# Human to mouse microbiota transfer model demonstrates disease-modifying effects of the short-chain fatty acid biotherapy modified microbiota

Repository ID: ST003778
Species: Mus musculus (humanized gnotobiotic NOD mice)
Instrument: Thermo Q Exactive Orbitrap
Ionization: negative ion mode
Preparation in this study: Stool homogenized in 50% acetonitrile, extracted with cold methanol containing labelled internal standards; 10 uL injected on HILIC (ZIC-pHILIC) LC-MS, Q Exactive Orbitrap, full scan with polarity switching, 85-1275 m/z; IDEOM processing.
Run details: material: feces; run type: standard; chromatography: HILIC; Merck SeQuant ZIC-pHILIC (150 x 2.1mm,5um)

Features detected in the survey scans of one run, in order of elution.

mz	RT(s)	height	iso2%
542.9568	695	1.3e5	-
241.0384	695	4.2e4	-
426.9175	695	3.5e4	-
520.9748	695	3.4e4	-
331.0288	696	1.9e5	-
245.0819	696	1.7e5	-
157.0506	696	1.1e5	-
385.9449	696	8.4e4	-
312.0570	696	6.7e4	-
362.9401	696	3.5e4	-
148.9701	696	3.4e4	-
265.0571	697	1.5e5	-
371.0208	697	1.3e5	-
438.9269	697	9.7e4	-
106.0409	697	6.7e4	-
417.0178	697	4.0e4	-
460.9207	697	3.6e4	-
524.8956	698	3.8e4	-
543.9595	698	3.5e4	-
488.9010	698	3.4e4	-
415.9224	699	5.5e4	-
184.0615	699	3.6e4	-
597.8757	699	3.5e4	-
173.0566	699	1.1e5	-
582.9479	699	6.3e4	-
333.0357	699	5.0e4	-
521.8863	699	3.7e4	-
483.9078	699	3.2e4	-
100.0403	700	1.1e5	-
351.0459	700	5.8e4	-
100.9787	700	5.2e4	-
302.0070	700	3.7e4	-
574.8680	700	3.2e4	-
365.9482	701	7.8e4	-
579.1499	701	7.0e4	-
109.0293	701	3.5e4	-
220.0826	702	2.0e5	-
510.1613	702	1.0e5	-
142.0509	702	7.1e4	-
289.0455	702	6.7e4	-
304.0439	702	4.3e4	-
289.1054	703	7.4e4	-
101.0243	704	1.5e5	-
419.9331	705	4.5e4	-
472.9157	706	4.2e4	-
289.1326	706	3.5e4	-
620.7830	707	4.4e4	-
373.0328	707	4.1e4	-
145.9837	708	5.8e4	-
167.0350	708	4.9e4	-
100.9799	708	3.8e4	-
368.9976	708	3.5e4	-
100.9786	709	6.6e4	-
151.0261	710	1.3e5	-
651.7786	710	5.3e4	-
406.8704	710	3.7e4	-
441.8631	711	4.5e4	-
376.8662	711	3.6e4	-
289.0096	711	3.3e4	-
430.9251	711	3.3e4	-
473.8585	712	4.4e4	-
242.0783	713	9.3e4	-
613.7990	713	5.3e4	-
670.7553	713	4.6e4	-
1098.6498	713	3.8e4	-
345.8799	713	3.5e4	-
562.7971	714	6.8e4	-
100.9955	714	5.9e4	-
348.8879	714	5.5e4	-
515.8497	714	3.8e4	-
462.8698	715	8.8e4	-
140.0717	715	5.3e4	-
825.7267	715	4.9e4	-
299.8823	715	3.5e4	-
458.8279	716	1.0e5	-
336.8952	716	7.8e4	-
373.8843	716	6.9e4	-
147.0470	716	5.5e4	-
442.8593	716	3.7e4	-
280.9045	716	3.4e4	-
210.0804	716	3.3e4	-
251.0943	717	1.0e5	-
419.1155	717	9.1e4	-
368.3834	717	6.6e4	-
225.0243	717	6.0e4	-
693.7653	717	5.5e4	-
478.8323	717	4.7e4	-
584.7941	717	4.2e4	-
841.7125	718	5.2e4	-
531.8097	718	3.6e4	-
877.7045	718	3.6e4	-
250.0979	718	3.3e4	-
621.8129	718	4.0e4	-
597.3860	718	3.3e4	-
143.0713	718	3.3e4	-
559.8136	719	8.8e4	-
590.8136	719	7.5e4	-
802.7401	719	5.1e4	-
726.7461	719	4.0e4	-
348.3876	720	7.1e4	-
